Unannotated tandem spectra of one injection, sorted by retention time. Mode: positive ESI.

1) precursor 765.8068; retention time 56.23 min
184.026: 100%, 264.279: 3%, 382.446: 5%, 383.445: 6%, 480.468: 4%, 526.424: 14%, 586.765: 7%, 604.707: 3%, 624.602: 14%, 625.624: 20%, 667.609: 3%, 722.640: 2%

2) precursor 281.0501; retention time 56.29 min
251.002: 1%, 265.019: 13%, 266.998: 3%, 281.050: 100%

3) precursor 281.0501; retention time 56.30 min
109.092: 4%, 149.162: 11%, 151.150: 13%, 168.218: 9%, 197.174: 7%, 205.129: 14%, 206.133: 38%, 207.068: 63%, 221.236: 19%, 223.117: 4%, 225.256: 8%, 239.241: 5%, 251.137: 5%, 258.821: 10%, 262.291: 7%, 263.230: 100%, 264.321: 10%, 265.118: 4%

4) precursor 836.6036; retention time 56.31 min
184.015: 100%, 185.011: 29%, 186.000: 8%, 227.174: 6%, 283.259: 2%, 311.294: 11%, 649.673: 3%, 651.631: 27%, 653.726: 3%, 678.632: 3%, 776.650: 2%, 777.618: 8%, 818.712: 3%

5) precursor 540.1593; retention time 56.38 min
149.044: 58%, 150.044: 17%, 151.041: 46%, 167.055: 19%, 281.051: 17%, 283.048: 64%, 284.048: 20%, 285.045: 24%, 299.061: 31%, 300.061: 27%, 301.058: 100%, 302.059: 35%, 303.055: 47%, 346.973: 19%, 348.971: 22%, 361.025: 17%, 417.034: 21%, 419.032: 59%

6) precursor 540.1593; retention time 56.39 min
281.135: 2%, 282.114: 2%, 283.092: 9%, 284.120: 4%, 285.100: 4%, 506.224: 3%, 507.212: 31%, 522.017: 5%, 523.213: 100%

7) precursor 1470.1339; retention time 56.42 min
734.740: 93%, 735.715: 100%, 736.709: 26%, 748.749: 13%, 749.747: 17%, 750.733: 5%, 820.810: 2%, 917.825: 5%, 918.787: 7%, 919.809: 2%, 1410.304: 5%, 1411.290: 2%

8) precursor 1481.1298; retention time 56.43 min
716.727: 3%, 734.736: 79%, 735.712: 100%, 736.715: 28%, 746.709: 74%, 747.690: 97%, 748.702: 41%, 749.766: 18%, 750.783: 6%, 760.719: 12%, 761.728: 14%, 762.825: 4%, 917.802: 3%, 918.864: 6%, 929.692: 4%, 930.791: 8%, 1422.305: 6%, 1423.370: 9%

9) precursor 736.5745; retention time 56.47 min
124.999: 2%, 184.073: 100%, 185.076: 25%, 186.077: 11%

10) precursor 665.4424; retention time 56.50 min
184.063: 20%, 283.214: 8%, 309.296: 40%, 310.307: 11%, 535.461: 11%, 536.533: 6%, 552.285: 5%, 553.564: 8%, 555.506: 4%, 606.493: 8%, 607.683: 17%, 608.447: 30%, 609.602: 100%, 629.622: 4%, 630.679: 16%, 646.665: 12%, 647.736: 48%, 648.643: 12%

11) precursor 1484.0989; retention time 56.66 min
692.924: 6%, 720.559: 4%, 734.723: 11%, 735.687: 14%, 736.729: 14%, 737.670: 6%, 746.841: 5%, 747.711: 7%, 748.824: 7%, 749.791: 10%, 750.729: 5%, 760.784: 100%, 761.778: 5%, 762.511: 3%, 763.644: 4%, 768.780: 8%, 932.720: 4%, 1425.187: 4%

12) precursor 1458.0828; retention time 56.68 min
479.692: 4%, 552.789: 6%, 613.779: 6%, 627.541: 5%, 722.650: 4%, 734.794: 73%, 735.694: 100%, 741.765: 3%, 761.041: 5%, 766.392: 3%, 767.598: 7%, 784.798: 5%, 786.064: 2%, 899.654: 7%, 984.492: 7%, 1141.982: 6%, 1266.322: 4%, 1333.225: 5%

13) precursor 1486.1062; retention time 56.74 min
692.649: 6%, 718.780: 29%, 719.886: 5%, 726.831: 8%, 736.841: 12%, 749.782: 6%, 750.772: 11%, 756.699: 6%, 760.759: 66%, 761.717: 100%, 762.749: 73%, 766.665: 8%, 768.717: 24%, 782.879: 14%, 804.823: 5%, 1224.012: 9%, 1427.132: 10%, 1468.041: 9%

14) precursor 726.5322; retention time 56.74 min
267.267: 2%, 285.332: 2%, 361.310: 18%, 362.284: 33%, 363.287: 24%, 364.282: 86%, 365.297: 100%, 366.292: 53%, 601.583: 3%, 667.608: 5%, 707.616: 26%, 708.615: 45%

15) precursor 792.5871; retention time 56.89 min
184.055: 88%, 227.196: 6%, 262.277: 2%, 283.284: 2%, 311.339: 11%, 526.452: 5%, 552.430: 6%, 607.670: 7%, 612.714: 5%, 630.746: 2%, 651.655: 100%, 733.711: 2%

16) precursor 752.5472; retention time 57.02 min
184.122: 2%, 361.353: 8%, 362.328: 21%, 363.345: 12%, 364.317: 71%, 365.336: 83%, 366.308: 46%, 368.430: 5%, 387.335: 15%, 388.348: 38%, 389.360: 33%, 390.346: 46%, 391.341: 66%, 392.415: 35%, 611.702: 20%, 693.575: 10%, 709.708: 9%, 734.676: 100%

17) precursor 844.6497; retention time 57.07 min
184.013: 17%, 504.567: 7%, 505.429: 3%, 589.667: 3%, 603.685: 13%, 657.780: 6%, 658.782: 3%, 659.716: 44%, 661.719: 7%, 703.703: 100%, 723.546: 3%, 768.656: 3%, 772.677: 4%, 784.694: 20%, 785.728: 47%, 786.698: 19%, 826.813: 26%, 835.803: 3%

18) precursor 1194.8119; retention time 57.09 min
563.344: 14%, 619.412: 19%, 675.493: 43%, 727.876: 3%, 729.333: 59%, 731.544: 54%, 784.271: 7%, 785.383: 85%, 786.129: 4%, 787.608: 10%, 839.725: 5%, 841.354: 100%, 842.128: 3%, 843.784: 10%, 896.366: 5%, 897.474: 49%, 899.739: 13%, 953.717: 14%

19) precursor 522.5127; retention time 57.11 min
95.085: 3%, 184.073: 4%, 252.268: 7%, 253.271: 14%, 254.275: 6%, 256.263: 2%, 257.266: 3%, 264.268: 56%, 265.271: 100%, 266.275: 50%, 282.279: 12%, 283.282: 24%, 284.285: 13%, 504.505: 5%, 522.513: 11%

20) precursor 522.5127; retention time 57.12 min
256.299: 3%, 264.331: 37%, 265.321: 58%, 266.324: 30%, 282.326: 5%, 283.329: 10%, 491.675: 4%, 503.673: 24%, 504.616: 100%, 505.277: 3%

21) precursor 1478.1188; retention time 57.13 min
692.767: 2%, 716.673: 6%, 717.833: 12%, 718.695: 100%, 731.878: 3%, 732.709: 9%, 734.722: 5%, 744.741: 8%, 760.682: 93%, 761.647: 9%, 762.750: 2%, 774.809: 17%, 775.810: 2%, 786.835: 3%, 901.883: 4%, 943.854: 10%, 1419.378: 8%

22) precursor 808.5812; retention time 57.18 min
184.022: 20%, 625.625: 17%, 749.626: 100%, 750.630: 3%

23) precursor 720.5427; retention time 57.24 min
184.069: 54%, 184.981: 6%, 186.025: 2%, 577.663: 10%, 578.681: 23%, 579.648: 100%, 580.359: 3%, 701.739: 2%

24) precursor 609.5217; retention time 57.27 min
221.150: 5%, 267.127: 3%, 279.317: 19%, 281.057: 6%, 285.288: 4%, 305.325: 14%, 355.118: 100%, 371.197: 7%, 517.587: 3%, 553.566: 12%, 577.379: 6%, 590.856: 27%, 591.786: 32%, 592.624: 7%

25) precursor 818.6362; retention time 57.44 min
184.022: 97%, 184.939: 6%, 255.304: 3%, 309.348: 5%, 520.455: 3%, 538.479: 5%, 552.480: 6%, 563.638: 3%, 633.073: 4%, 633.708: 33%, 677.758: 100%, 678.640: 4%, 720.816: 3%, 758.661: 8%, 759.622: 18%, 760.749: 52%, 800.719: 93%, 801.791: 4%

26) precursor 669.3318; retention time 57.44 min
277.297: 8%, 295.320: 81%, 340.054: 26%, 650.075: 2%, 651.175: 12%, 652.341: 100%

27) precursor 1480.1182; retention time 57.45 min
378.399: 9%, 577.768: 35%, 718.713: 60%, 719.701: 44%, 720.797: 40%, 732.738: 7%, 734.889: 10%, 746.857: 16%, 748.767: 14%, 760.721: 66%, 761.774: 69%, 762.704: 100%, 774.683: 9%, 787.963: 11%, 792.708: 8%, 944.861: 12%, 955.084: 5%, 1420.359: 7%

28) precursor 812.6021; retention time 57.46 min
184.067: 100%, 185.014: 27%, 186.029: 10%, 605.642: 2%, 714.694: 2%, 725.673: 3%, 753.743: 7%

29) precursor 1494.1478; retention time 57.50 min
577.685: 3%, 706.671: 3%, 707.718: 4%, 732.709: 9%, 733.773: 13%, 734.704: 87%, 748.764: 13%, 760.710: 100%, 761.701: 13%, 762.780: 3%, 774.753: 14%, 775.748: 3%, 776.697: 4%, 787.821: 3%, 917.872: 5%, 943.755: 8%, 944.846: 3%, 1435.187: 6%

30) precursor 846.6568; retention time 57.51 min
184.107: 4%, 256.180: 6%, 309.384: 6%, 310.342: 4%, 591.671: 100%, 592.576: 2%, 635.836: 2%, 661.881: 17%, 663.684: 3%, 703.872: 2%, 705.766: 11%, 761.868: 4%, 786.802: 3%, 787.682: 20%, 788.786: 9%, 814.936: 2%, 828.946: 6%, 829.798: 3%

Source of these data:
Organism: Homo sapiens
Mass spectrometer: LTQ Orbitrap Velos
Time: 36 h
Treatment: icMERS-CoV infection
Material: primary lung fibroblasts
Method: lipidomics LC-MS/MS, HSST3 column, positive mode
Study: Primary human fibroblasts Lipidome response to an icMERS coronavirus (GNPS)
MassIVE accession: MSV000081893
